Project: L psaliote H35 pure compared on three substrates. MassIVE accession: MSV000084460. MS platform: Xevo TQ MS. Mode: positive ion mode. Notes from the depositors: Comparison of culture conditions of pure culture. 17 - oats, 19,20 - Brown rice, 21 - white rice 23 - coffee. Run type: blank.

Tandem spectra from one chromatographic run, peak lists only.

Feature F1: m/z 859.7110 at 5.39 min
|Mass|height %|
|---|---|
|240.0729|78|
|264.1385|32|
|282.2817|30|
|403.1980|29|
|472.6719|30|
|527.6034|30|
|579.4293|48|
|579.4539|37|
|580.4525|100|
|581.4561|73|
|582.4568|37|
|589.8792|70|
|649.1287|67|
|682.7693|28|
|692.4016|30|
|786.8419|47|
|837.4530|30|
|854.0317|31|

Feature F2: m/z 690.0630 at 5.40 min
|Mass|height %|
|---|---|
|281.0399|40|
|406.9664|47|
|421.9905|42|
|423.0043|47|
|425.0053|34|
|445.1519|49|
|466.3477|33|
|534.7434|32|
|607.2397|35|
|629.0146|48|
|644.0492|75|
|645.0720|41|
|647.0635|37|
|648.0584|40|
|649.0518|75|
|661.4878|31|
|675.0489|63|
|677.0341|100|

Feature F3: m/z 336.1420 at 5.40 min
|Mass|height %|
|---|---|
|95.0873|8|
|156.9751|7|
|180.8726|7|
|215.8885|25|
|218.0727|6|
|219.8588|6|
|219.9073|8|
|221.8948|10|
|256.0555|8|
|256.9206|7|
|276.9688|19|
|281.0483|100|
|282.0341|11|
|282.0511|11|
|315.0167|10|
|316.0193|10|
|318.0891|9|
|319.0868|7|

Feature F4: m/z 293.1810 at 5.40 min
|Mass|height %|
|---|---|
|91.0530|20|
|167.8625|23|
|168.8633|28|
|168.9068|12|
|169.8624|15|
|171.9145|11|
|185.8703|13|
|191.9984|12|
|208.8931|11|
|212.1625|100|
|213.1618|13|
|213.8915|21|
|227.1761|11|
|251.0227|30|
|252.0236|30|
|252.9411|12|
|253.0180|14|
|281.0481|90|

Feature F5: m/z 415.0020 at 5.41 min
|Mass|height %|
|---|---|
|183.1162|35|
|266.9965|36|
|294.8708|48|
|326.9619|100|
|326.9809|50|
|327.9651|61|
|328.9618|34|
|333.1751|30|
|335.0007|88|
|335.1674|87|
|340.1659|54|
|355.0602|53|
|355.0782|49|
|357.0684|42|
|377.3228|68|
|385.3298|40|
|389.1930|32|
|400.9827|46|

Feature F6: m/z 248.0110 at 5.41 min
|Mass|height %|
|---|---|
|167.8604|13|
|168.8582|4|
|191.0010|25|
|192.9809|89|
|193.9816|10|
|194.9791|5|
|201.0434|4|
|201.0542|4|
|207.0322|100|
|208.0345|23|
|208.8904|5|
|209.0111|32|
|209.0325|13|
|210.0092|6|
|210.9912|41|
|225.0448|12|

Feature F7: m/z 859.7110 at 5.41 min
|Mass|height %|
|---|---|
|131.0938|31|
|383.0528|42|
|509.5681|28|
|564.1626|25|
|565.3724|29|
|579.4421|80|
|580.4166|26|
|580.4402|36|
|580.4626|27|
|581.4513|100|
|596.1739|29|
|619.7639|28|
|624.7419|46|
|626.6443|28|
|664.9614|29|
|732.1954|26|
|735.7050|50|
|821.4784|31|

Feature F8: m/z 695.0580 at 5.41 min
|Mass|height %|
|---|---|
|349.9570|28|
|352.9785|65|
|426.9893|34|
|428.0012|43|
|428.9966|25|
|442.0187|22|
|633.0200|26|
|634.0266|23|
|635.0317|37|
|648.0436|23|
|650.0646|32|
|651.0358|52|
|652.0426|27|
|653.0349|26|
|679.0342|73|
|680.0307|44|
|681.0392|42|
|693.5079|100|

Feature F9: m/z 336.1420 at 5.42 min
|Mass|height %|
|---|---|
|81.0668|8|
|107.0879|8|
|211.1667|6|
|213.8652|9|
|215.8992|11|
|221.8942|9|
|234.0441|8|
|252.8627|12|
|253.9537|6|
|257.8549|7|
|263.2340|7|
|276.9675|26|
|281.0518|100|
|282.0522|14|
|283.0471|7|
|297.2206|7|
|315.0205|18|
|317.0109|6|

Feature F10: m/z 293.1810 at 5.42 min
|Mass|height %|
|---|---|
|115.9665|14|
|143.0819|17|
|167.8624|31|
|168.8598|17|
|172.8658|19|
|185.8714|26|
|210.8845|15|
|212.1645|40|
|213.1636|31|
|213.8859|27|
|223.1503|14|
|227.1851|14|
|233.1279|18|
|237.1566|18|
|250.9863|19|
|251.0215|24|
|256.2650|14|
|281.0517|100|

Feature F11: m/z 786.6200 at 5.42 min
|Mass|height %|
|---|---|
|184.0734|100|
|334.6958|5|
|457.1244|4|
|471.4730|6|
|479.4479|4|
|567.7877|4|
|621.1131|4|
|621.7909|7|
|652.6191|4|

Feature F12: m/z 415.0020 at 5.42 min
|Mass|height %|
|---|---|
|123.1186|22|
|203.8662|17|
|251.7909|18|
|265.2019|13|
|267.0001|15|
|291.7925|19|
|322.0091|11|
|326.9659|100|
|333.0063|13|
|335.0014|13|
|335.1711|51|
|336.0227|14|
|336.1639|13|
|355.0769|27|
|376.0343|16|
|377.0280|13|
|377.3241|48|
|400.9789|35|

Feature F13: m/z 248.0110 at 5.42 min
|Mass|height %|
|---|---|
|167.8603|11|
|168.8601|7|
|190.9970|16|
|191.0069|6|
|192.0016|5|
|192.9798|100|
|193.9796|11|
|194.9785|6|
|201.0445|9|
|207.0320|90|
|208.0352|18|
|208.8912|4|
|209.0125|42|
|209.0348|8|
|210.0139|9|
|210.9921|32|
|225.0431|13|
|229.0011|8|

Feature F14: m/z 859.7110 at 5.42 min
|Mass|height %|
|---|---|
|69.0702|17|
|291.1806|15|
|301.2255|20|
|382.0846|16|
|481.1058|21|
|489.0871|18|
|510.5875|15|
|539.5854|21|
|573.1328|20|
|579.4383|100|
|581.4519|68|
|582.4459|27|
|641.2569|18|
|680.4752|18|
|720.1403|26|
|735.7755|14|
|782.2296|14|
|858.2025|23|

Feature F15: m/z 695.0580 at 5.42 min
|Mass|height %|
|---|---|
|352.9798|52|
|353.9831|27|
|377.3121|19|
|427.0024|85|
|427.9946|36|
|633.0240|42|
|634.9969|21|
|635.0363|23|
|636.0327|24|
|650.0500|27|
|651.0060|29|
|651.0533|74|
|652.0440|34|
|653.0405|21|
|679.0309|82|
|680.0314|40|
|681.0300|51|
|693.5091|100|

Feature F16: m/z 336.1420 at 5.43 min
|Mass|height %|
|---|---|
|168.9846|9|
|170.9922|11|
|185.0073|16|
|185.1373|12|
|215.8894|35|
|224.0740|10|
|228.8716|12|
|235.9418|11|
|244.8942|13|
|276.9626|44|
|281.0518|100|
|282.0491|17|
|300.7943|13|
|315.0156|15|
|316.0017|16|
|318.0061|23|
|318.0831|10|
|321.7372|11|

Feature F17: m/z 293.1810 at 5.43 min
|Mass|height %|
|---|---|
|167.8660|26|
|168.8616|54|
|169.8591|16|
|172.8660|27|
|184.0376|17|
|195.1136|18|
|197.1319|30|
|206.1098|20|
|209.9334|19|
|212.1548|39|
|212.1661|17|
|213.8679|28|
|213.8893|45|
|217.0443|23|
|250.9657|25|
|252.0185|43|
|281.0375|52|
|281.0561|100|

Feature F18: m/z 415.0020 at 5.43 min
|Mass|height %|
|---|---|
|153.0730|46|
|156.0204|31|
|303.1449|35|
|326.9600|70|
|326.9790|66|
|327.9771|44|
|329.0234|63|
|332.1676|37|
|333.0002|73|
|335.0107|100|
|335.1513|47|
|335.1687|89|
|355.0709|81|
|356.0638|35|
|376.0323|36|
|377.3253|70|
|400.9692|32|
|400.9994|30|

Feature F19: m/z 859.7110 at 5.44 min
|Mass|height %|
|---|---|
|203.1824|21|
|340.2754|20|
|377.3171|25|
|392.1222|27|
|468.3230|23|
|474.5647|18|
|540.2941|27|
|544.6737|19|
|579.4372|100|
|580.4465|61|
|581.4426|56|
|581.4670|31|
|582.4647|19|
|644.5679|21|
|671.1776|29|
|673.6089|26|
|743.9768|21|
|771.9807|25|

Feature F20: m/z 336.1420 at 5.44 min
|Mass|height %|
|---|---|
|170.9998|10|
|186.9128|7|
|209.0123|9|
|213.8658|9|
|215.8848|26|
|218.0871|9|
|221.8969|17|
|255.0427|8|
|256.8791|11|
|256.9181|7|
|276.9669|28|
|277.9653|15|
|281.0541|100|
|282.0541|27|
|300.0587|8|
|315.0204|13|
|318.0900|27|
|333.1244|11|

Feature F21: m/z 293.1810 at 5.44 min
|Mass|height %|
|---|---|
|95.0864|16|
|125.9694|21|
|131.0892|18|
|167.8597|30|
|168.8594|41|
|185.8649|26|
|186.8772|18|
|201.0437|19|
|210.8807|25|
|212.1586|40|
|213.8600|27|
|213.8890|67|
|235.1186|17|
|237.1727|19|
|239.1776|18|
|249.0260|19|
|256.2596|17|
|281.0496|100|

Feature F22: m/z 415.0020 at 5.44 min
|Mass|height %|
|---|---|
|252.7948|18|
|267.0020|22|
|295.1867|27|
|314.3585|22|
|326.9667|100|
|327.9677|46|
|328.9601|28|
|333.0035|37|
|334.0091|23|
|335.0221|17|
|335.1672|48|
|355.0563|33|
|355.0744|40|
|356.0781|32|
|377.3231|33|
|394.8489|33|
|400.9814|26|
|400.9976|16|

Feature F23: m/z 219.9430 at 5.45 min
|Mass|height %|
|---|---|
|96.9636|100|
|96.9740|14|
|97.9688|92|
|99.9368|14|
|128.9521|13|
|137.9641|28|
|137.9871|44|
|138.9701|14|
|140.9628|22|
|141.0073|41|
|141.8845|11|
|141.9574|25|
|159.0179|10|
|178.0143|11|
|193.1056|11|
|201.0467|44|
|204.1294|10|
|207.0329|95|

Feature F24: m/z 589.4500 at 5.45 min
|Mass|height %|
|---|---|
|145.0648|100|
|146.0690|10|
|277.1574|35|
|499.9533|8|
|560.4179|5|

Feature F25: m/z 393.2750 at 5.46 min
|Mass|height %|
|---|---|
|105.0336|23|
|149.0217|20|
|149.9764|23|
|173.1370|25|
|193.9707|14|
|221.9584|100|
|240.0759|13|
|248.9478|15|
|254.8670|41|
|255.2051|14|
|266.9956|19|
|268.1827|68|
|269.1898|22|
|310.8101|16|
|312.8046|26|
|335.2729|13|
|355.0748|29|
|376.2511|19|

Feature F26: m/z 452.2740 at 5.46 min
|Mass|height %|
|---|---|
|150.9732|12|
|187.0656|12|
|245.0283|11|
|287.8007|14|
|291.0281|18|
|301.1395|15|
|324.9957|14|
|329.9647|16|
|362.8051|14|
|370.9950|12|
|403.2012|18|
|411.1165|11|
|413.0724|100|
|413.2596|37|
|413.2760|17|
|414.0735|42|
|414.1974|13|
|423.0018|13|

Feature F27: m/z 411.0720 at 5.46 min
|Mass|height %|
|---|---|
|133.9392|28|
|181.0098|28|
|211.0303|28|
|227.7873|28|
|284.7776|30|
|287.7944|34|
|289.7888|26|
|300.2442|36|
|326.9721|49|
|329.1357|46|
|331.1541|29|
|340.1657|28|
|351.1291|32|
|355.0687|100|
|356.0622|29|
|369.9926|35|
|393.3557|62|
|395.3521|42|

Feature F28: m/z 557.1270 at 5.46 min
|Mass|height %|
|---|---|
|201.1626|16|
|217.9721|7|
|263.2321|24|
|305.1582|7|
|316.9335|6|
|357.6953|9|
|389.7175|7|
|423.6562|10|
|478.2566|9|
|483.3812|13|
|484.3819|10|
|499.9440|7|
|512.0065|7|
|515.4060|100|
|516.4031|39|
|517.4164|12|
|526.9028|7|
|536.2524|13|

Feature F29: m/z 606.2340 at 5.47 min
|Mass|height %|
|---|---|
|253.0946|61|
|293.2184|82|
|308.3002|57|
|325.1812|62|
|408.5008|56|
|411.1461|69|
|432.1973|70|
|433.3866|59|
|490.3265|60|
|496.1936|83|
|505.2769|56|
|517.0497|100|
|525.1955|72|
|525.9492|76|
|526.9564|76|
|558.6563|67|
|563.9695|63|
|579.4196|76|

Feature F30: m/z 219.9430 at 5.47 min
|Mass|height %|
|---|---|
|96.9612|35|
|96.9700|21|
|97.9686|32|
|113.9653|11|
|135.9774|7|
|137.9608|7|
|137.9696|12|
|137.9828|7|
|138.9767|7|
|140.9652|8|
|141.0094|23|
|141.9355|8|
|141.9605|19|
|181.9839|10|
|201.0471|32|
|202.0481|8|
|207.0306|100|
|208.0176|7|

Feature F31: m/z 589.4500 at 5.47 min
|Mass|height %|
|---|---|
|145.0647|100|
|146.0678|15|
|235.1077|8|
|277.1617|44|
|278.1609|11|
|499.9608|12|
|500.9495|6|
|501.9527|5|
|502.9510|5|
|589.4476|20|

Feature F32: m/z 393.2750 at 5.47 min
|Mass|height %|
|---|---|
|135.1079|35|
|149.9786|67|
|168.0972|28|
|173.0923|32|
|187.1105|25|
|193.9659|70|
|220.9810|31|
|221.9548|50|
|221.9670|38|
|251.1774|24|
|254.8659|100|
|255.8711|35|
|268.1824|78|
|269.1840|49|
|278.0201|36|
|312.8083|36|
|353.1501|30|
|355.0655|71|

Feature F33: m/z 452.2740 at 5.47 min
|Mass|height %|
|---|---|
|282.7822|20|
|284.7877|20|
|287.7855|24|
|287.8030|16|
|333.9330|30|
|334.9806|16|
|349.4290|18|
|365.9913|19|
|369.6921|17|
|410.9785|25|
|411.0786|35|
|411.3503|25|
|412.3491|17|
|412.3652|23|
|413.0724|100|
|413.2668|77|
|415.0701|24|
|423.8752|19|

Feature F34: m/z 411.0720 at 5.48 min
|Mass|height %|
|---|---|
|68.9974|100|
|149.1329|52|
|251.0767|63|
|266.1557|61|
|270.9863|50|
|275.8029|47|
|284.7867|74|
|287.7957|88|
|326.9670|96|
|328.2317|55|
|329.1370|49|
|331.9633|59|
|338.9215|58|
|341.9622|48|
|351.9825|48|
|355.0708|100|
|373.0045|53|
|381.7924|50|

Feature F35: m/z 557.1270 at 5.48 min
|Mass|height %|
|---|---|
|277.1427|5|
|279.0940|7|
|355.0707|6|
|361.0612|9|
|363.1177|5|
|391.3039|6|
|410.3040|5|
|411.0400|5|
|412.0924|6|
|414.0656|6|
|456.0891|8|
|468.7194|5|
|477.1810|9|
|483.3851|12|
|515.4061|100|
|516.4120|51|
|517.4113|18|
|538.5165|7|

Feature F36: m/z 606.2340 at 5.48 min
|Mass|height %|
|---|---|
|289.9478|45|
|293.2090|100|
|302.8091|43|
|314.2766|41|
|329.2611|40|
|340.2010|48|
|368.1010|46|
|378.0014|52|
|379.0530|49|
|443.1644|74|
|471.0933|59|
|512.5891|45|
|525.8611|43|
|526.0858|43|
|538.9991|57|
|541.5424|50|
|561.2536|42|
|591.7269|42|

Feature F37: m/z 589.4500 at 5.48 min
|Mass|height %|
|---|---|
|145.0654|100|
|146.0686|4|
|249.1323|6|
|277.1607|23|
|278.1613|7|

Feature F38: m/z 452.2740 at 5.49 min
|Mass|height %|
|---|---|
|284.7911|62|
|287.7905|56|
|288.9531|45|
|296.0470|26|
|301.1463|24|
|322.8174|26|
|327.3092|31|
|338.9301|60|
|340.9289|34|
|350.9825|38|
|354.9622|38|
|358.1829|30|
|397.1764|28|
|411.0757|27|
|411.3618|24|
|413.2734|100|
|413.3788|71|
|414.2750|32|

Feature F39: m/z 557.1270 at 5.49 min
|Mass|height %|
|---|---|
|148.0911|6|
|251.0269|5|
|279.2341|6|
|281.1846|6|
|435.2928|5|
|451.0498|6|
|475.1673|5|
|476.1092|6|
|477.1743|6|
|483.3757|7|
|497.0209|9|
|511.0794|5|
|515.4092|100|
|516.2879|9|
|516.3983|27|
|516.4183|17|
|517.2803|5|
|517.4205|14|

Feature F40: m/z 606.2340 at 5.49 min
|Mass|height %|
|---|---|
|111.0440|55|
|313.1747|71|
|325.2180|53|
|363.1388|82|
|410.9664|60|
|452.7460|62|
|486.6697|49|
|488.7431|50|
|495.2693|59|
|511.3102|54|
|526.0579|65|
|526.5709|100|
|531.4826|61|
|551.3272|72|
|555.8203|56|
|566.2132|65|
|575.1597|53|
|593.7587|59|

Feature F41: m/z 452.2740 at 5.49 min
|Mass|height %|
|---|---|
|149.0391|25|
|287.7931|17|
|318.0975|24|
|335.9096|17|
|338.9316|73|
|350.9612|17|
|354.7864|17|
|369.9782|61|
|371.9849|42|
|374.0164|19|
|376.8731|16|
|395.1780|24|
|411.0376|20|
|411.2035|42|
|411.3536|19|
|412.2063|31|
|412.2259|17|
|413.2628|100|

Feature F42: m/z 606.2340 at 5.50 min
|Mass|height %|
|---|---|
|157.0709|63|
|263.1516|49|
|279.1703|47|
|293.9204|69|
|295.1266|54|
|352.9306|48|
|383.3648|76|
|385.1903|57|
|482.2778|58|
|484.9938|70|
|486.2462|86|
|502.0034|100|
|523.5488|61|
|552.3363|51|
|560.2486|55|
|564.2590|47|
|578.5532|55|
|588.3926|55|

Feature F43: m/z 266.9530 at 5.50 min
|Mass|height %|
|---|---|
|76.0275|47|
|108.8845|21|
|118.0811|26|
|153.9169|21|
|157.9003|23|
|166.0436|18|
|168.8672|21|
|184.8537|19|
|185.0341|22|
|190.9989|20|
|192.9795|32|
|207.0321|100|
|209.0154|36|
|209.1421|33|
|209.8940|45|
|225.1285|28|
|228.2363|48|
|243.0202|23|

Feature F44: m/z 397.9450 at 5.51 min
|Mass|height %|
|---|---|
|115.9644|18|
|117.9595|12|
|296.9128|7|
|312.9895|9|
|315.7967|8|
|315.8158|19|
|317.7802|8|
|317.8127|10|
|324.9863|14|
|329.9519|7|
|338.9276|7|
|341.0159|100|
|342.0158|29|
|342.0461|9|
|343.0179|7|
|357.9371|7|
|359.1683|7|
|375.0784|6|

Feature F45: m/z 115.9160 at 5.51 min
|Mass|height %|
|---|---|
|77.0374|100|
|91.0496|92|

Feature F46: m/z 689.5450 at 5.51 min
|Mass|height %|
|---|---|
|347.9836|20|
|421.9921|31|
|422.9892|30|
|450.1027|19|
|452.9795|27|
|491.6817|23|
|629.0130|26|
|629.0401|23|
|644.0536|70|
|645.0544|44|
|646.0389|38|
|646.0712|35|
|647.0506|100|
|648.0692|35|
|649.0607|24|
|675.0383|88|
|676.0301|65|
|677.0358|43|

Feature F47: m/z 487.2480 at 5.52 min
|Mass|height %|
|---|---|
|316.7976|26|
|317.7960|26|
|318.7934|63|
|354.8021|22|
|366.0910|25|
|367.2319|30|
|369.7920|36|
|381.1036|35|
|386.8130|23|
|400.9824|100|
|400.9998|43|
|405.2581|23|
|405.2855|41|
|406.7857|69|
|408.1263|24|
|408.7821|27|
|420.2815|27|
|470.3789|37|

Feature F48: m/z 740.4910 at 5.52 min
|Mass|height %|
|---|---|
|137.1450|6|
|306.2788|6|
|364.1686|22|
|377.3247|11|
|378.3242|8|
|598.4194|6|
|599.5009|100|
|600.5054|35|
|601.5056|9|
|619.7610|5|
|740.4866|93|

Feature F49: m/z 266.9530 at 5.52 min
|Mass|height %|
|---|---|
|168.8692|26|
|168.8888|19|
|206.9922|23|
|207.0287|100|
|207.1156|21|
|208.0335|97|
|209.0150|34|
|209.0301|31|
|209.9991|25|
|210.9901|60|
|223.8551|34|
|225.0387|40|
|225.0608|48|
|225.1287|22|
|228.2293|40|
|250.9613|20|
|251.1519|21|
|251.1856|20|

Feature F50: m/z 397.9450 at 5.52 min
|Mass|height %|
|---|---|
|115.9654|26|
|131.0912|9|
|214.9851|11|
|275.1748|11|
|315.8170|10|
|317.8107|16|
|319.1638|11|
|324.9900|10|
|337.1498|10|
|341.0181|100|
|342.0197|25|
|343.0108|18|
|343.0258|14|
|351.9693|10|
|356.1112|10|
|356.1483|10|
|365.9792|11|
|381.3465|21|

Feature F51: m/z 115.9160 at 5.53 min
|Mass|height %|
|---|---|
|115.0471|47|
|115.0580|100|
|115.0858|3|
|116.0598|15|

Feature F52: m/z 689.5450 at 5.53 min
|Mass|height %|
|---|---|
|409.9838|28|
|421.9893|28|
|423.9941|34|
|425.0015|28|
|453.9790|27|
|469.0104|26|
|567.0577|26|
|629.0318|26|
|630.0294|28|
|631.0093|26|
|644.0482|62|
|645.0593|100|
|646.0528|95|
|647.0371|30|
|647.0698|46|
|649.0505|40|
|675.0400|47|
|676.0341|80|

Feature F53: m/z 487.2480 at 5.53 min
|Mass|height %|
|---|---|
|294.1059|21|
|312.0407|23|
|316.7948|100|
|337.2704|20|
|366.2452|40|
|367.7990|28|
|368.7967|19|
|388.0377|25|
|400.9820|20|
|400.9972|20|
|405.0248|23|
|406.2308|25|
|406.7909|40|
|406.8066|22|
|407.7883|30|
|408.2753|22|
|408.7913|31|
|416.0586|21|

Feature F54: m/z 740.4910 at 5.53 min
|Mass|height %|
|---|---|
|222.1111|6|
|245.2264|6|
|263.2427|4|
|306.2788|10|
|307.2901|6|
|353.2634|4|
|364.1661|12|
|364.1870|4|
|365.1739|7|
|377.3202|18|
|469.1679|5|
|598.4176|10|
|599.4375|5|
|599.5034|100|
|600.5048|42|
|601.5145|17|
|690.2417|4|
|740.4904|99|

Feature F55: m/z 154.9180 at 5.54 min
|Mass|height %|
|---|---|
|72.9370|80|
|72.9900|11|
|93.0104|22|
|98.9641|11|
|101.9474|8|
|113.9646|36|
|115.9654|100|
|118.9501|8|
|123.9593|28|
|128.0597|9|
|129.0474|14|
|129.0723|25|
|131.0527|8|
|136.9733|17|
|139.0280|10|
|142.0815|31|
|142.9741|9|
|153.0680|41|

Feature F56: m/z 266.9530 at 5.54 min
|Mass|height %|
|---|---|
|82.0139|27|
|168.8897|27|
|187.0766|26|
|196.1226|33|
|201.0367|23|
|206.0946|24|
|207.0299|87|
|207.0428|28|
|208.0343|27|
|209.0120|100|
|210.9927|25|
|225.0450|37|
|225.0723|32|
|228.2265|60|
|229.2315|22|
|235.1528|28|
|250.9653|50|
|251.1767|28|

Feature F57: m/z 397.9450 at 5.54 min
|Mass|height %|
|---|---|
|115.9662|28|
|161.1371|15|
|167.0101|15|
|211.7958|17|
|242.0830|14|
|269.9054|27|
|274.3401|24|
|274.8096|15|
|287.7978|25|
|289.7955|16|
|315.7907|17|
|317.8002|24|
|341.0174|100|
|342.0226|53|
|343.0116|24|
|358.2499|17|
|359.0414|15|
|360.2864|19|

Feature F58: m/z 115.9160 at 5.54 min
|Mass|height %|
|---|---|
|77.0368|100|

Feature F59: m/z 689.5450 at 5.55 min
|Mass|height %|
|---|---|
|145.0932|7|
|170.0060|13|
|406.2492|7|
|408.2784|14|
|422.0037|10|
|423.0010|12|
|446.5193|6|
|573.3441|7|
|629.0266|9|
|631.0394|6|
|644.0596|13|
|645.0512|21|
|646.0624|18|
|647.0277|8|
|671.4681|6|
|675.0270|22|
|677.0404|10|
|689.5355|100|

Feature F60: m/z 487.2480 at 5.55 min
|Mass|height %|
|---|---|
|244.8119|30|
|316.7998|60|
|317.8004|28|
|318.7898|48|
|367.8011|33|
|387.8192|31|
|400.9839|100|
|404.2824|35|
|404.8154|53|
|405.0281|39|
|405.2780|50|
|406.2805|49|
|406.7929|32|
|407.0278|38|
|407.2645|43|
|408.2615|77|
|417.1007|38|
|470.3410|31|

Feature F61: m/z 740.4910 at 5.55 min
|Mass|height %|
|---|---|
|165.0544|4|
|177.0945|4|
|222.1109|10|
|253.1945|4|
|306.2775|5|
|364.1750|13|
|377.3212|9|
|377.3343|3|
|393.3075|7|
|568.1742|3|
|593.3806|3|
|598.4243|6|
|599.5032|74|
|600.5082|39|
|601.5033|10|
|618.6948|4|
|740.4860|100|

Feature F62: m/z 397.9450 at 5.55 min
|Mass|height %|
|---|---|
|115.9635|26|
|117.9550|19|
|166.9963|14|
|171.1105|12|
|197.0810|12|
|203.1846|18|
|314.7874|15|
|315.7896|20|
|316.7884|12|
|316.8156|21|
|317.7863|19|
|317.8117|12|
|341.0046|32|
|341.0192|100|
|342.0197|20|
|355.0691|14|
|377.8408|32|
|381.3519|23|

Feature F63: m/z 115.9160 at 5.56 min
|Mass|height %|
|---|---|
|77.0407|100|

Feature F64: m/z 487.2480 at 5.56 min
|Mass|height %|
|---|---|
|244.8157|38|
|316.8010|53|
|318.7890|45|
|366.0850|34|
|366.9738|33|
|367.8121|34|
|367.9721|37|
|394.4255|47|
|400.9833|100|
|405.2841|47|
|406.7857|63|
|407.0314|28|
|407.7939|27|
|408.7839|35|
|408.9519|28|
|424.9933|30|
|449.3005|59|
|475.7483|30|

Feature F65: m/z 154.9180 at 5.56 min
|Mass|height %|
|---|---|
|71.9411|12|
|72.9353|52|
|74.9385|25|
|98.9603|31|
|112.9669|11|
|113.9567|25|
|113.9644|13|
|115.0522|15|
|115.9653|40|
|118.0264|17|
|119.9569|32|
|127.0539|20|
|128.9599|12|
|129.0668|15|
|141.0684|30|
|142.0792|42|
|143.0808|43|
|153.0711|100|

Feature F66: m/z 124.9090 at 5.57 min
|Mass|height %|
|---|---|
|83.0634|90|
|109.9687|100|

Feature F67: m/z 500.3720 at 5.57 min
|Mass|height %|
|---|---|
|149.0460|73|
|236.1452|60|
|236.1580|47|
|240.1556|52|
|263.2369|51|
|281.0523|81|
|332.7838|50|
|341.0222|56|
|371.8000|51|
|376.7145|83|
|377.0178|45|
|378.4371|60|
|403.2679|95|
|415.0342|67|
|421.1566|48|
|421.2766|49|
|468.9060|45|
|482.3900|100|

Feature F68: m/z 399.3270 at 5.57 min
|Mass|height %|
|---|---|
|109.0598|31|
|272.7805|29|
|274.7874|31|
|315.8105|45|
|316.8052|30|
|317.8059|59|
|318.7903|32|
|319.1947|27|
|321.2275|50|
|324.9778|32|
|326.9724|43|
|341.0148|100|
|342.0114|32|
|342.0274|61|
|343.0164|46|
|352.9841|33|
|381.3494|95|
|382.3602|31|

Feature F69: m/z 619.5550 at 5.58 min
|Mass|height %|
|---|---|
|145.0658|38|
|147.1148|28|
|191.1810|25|
|259.1989|38|
|342.3083|28|
|410.9801|34|
|441.1156|53|
|492.3341|33|
|499.5990|31|
|526.4700|29|
|528.4950|31|
|537.0546|45|
|537.1940|31|
|538.1886|24|
|573.2599|30|
|581.3510|31|
|600.5000|31|
|601.5207|100|

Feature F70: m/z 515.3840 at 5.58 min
|Mass|height %|
|---|---|
|166.0362|14|
|245.2303|13|
|281.0548|36|
|331.9776|12|
|349.7835|16|
|363.9657|12|
|371.7862|14|
|384.2506|14|
|387.1917|15|
|390.7382|15|
|391.9158|16|
|393.3165|16|
|455.0595|14|
|466.2003|12|
|476.1525|13|
|483.3779|100|
|484.3753|17|
|503.0157|13|

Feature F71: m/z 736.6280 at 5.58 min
|Mass|height %|
|---|---|
|184.0724|38|
|189.0045|17|
|219.2005|100|
|268.1801|17|
|300.2776|26|
|315.1683|29|
|339.1649|18|
|377.3251|34|
|435.0780|27|
|474.3834|32|
|498.3690|17|
|517.2388|18|
|597.4866|41|
|648.3848|25|
|662.6132|18|
|694.5092|41|
|695.5111|41|
|696.3912|16|

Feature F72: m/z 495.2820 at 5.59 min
|Mass|height %|
|---|---|
|236.1448|56|
|299.1286|28|
|351.9936|30|
|355.1381|38|
|355.2334|39|
|371.7738|36|
|381.4646|39|
|411.4297|28|
|412.1282|39|
|412.2831|100|
|413.1260|27|
|413.2703|29|
|414.1281|50|
|433.9646|40|
|454.1667|28|
|455.0910|34|
|477.0019|63|
|480.3720|63|

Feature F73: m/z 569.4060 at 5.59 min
|Mass|height %|
|---|---|
|181.0985|34|
|188.0649|84|
|235.1452|50|
|249.1290|60|
|267.1791|46|
|277.1576|80|
|295.1683|100|
|295.1841|65|
|296.1781|63|
|297.1893|35|
|298.1994|36|
|315.2354|32|
|427.9682|35|
|429.7271|42|
|449.1821|33|
|450.1919|44|
|486.7085|34|
|554.4992|46|

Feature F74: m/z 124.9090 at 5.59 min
|Mass|height %|
|---|---|
|99.0543|64|
|107.9745|100|
|109.9666|58|
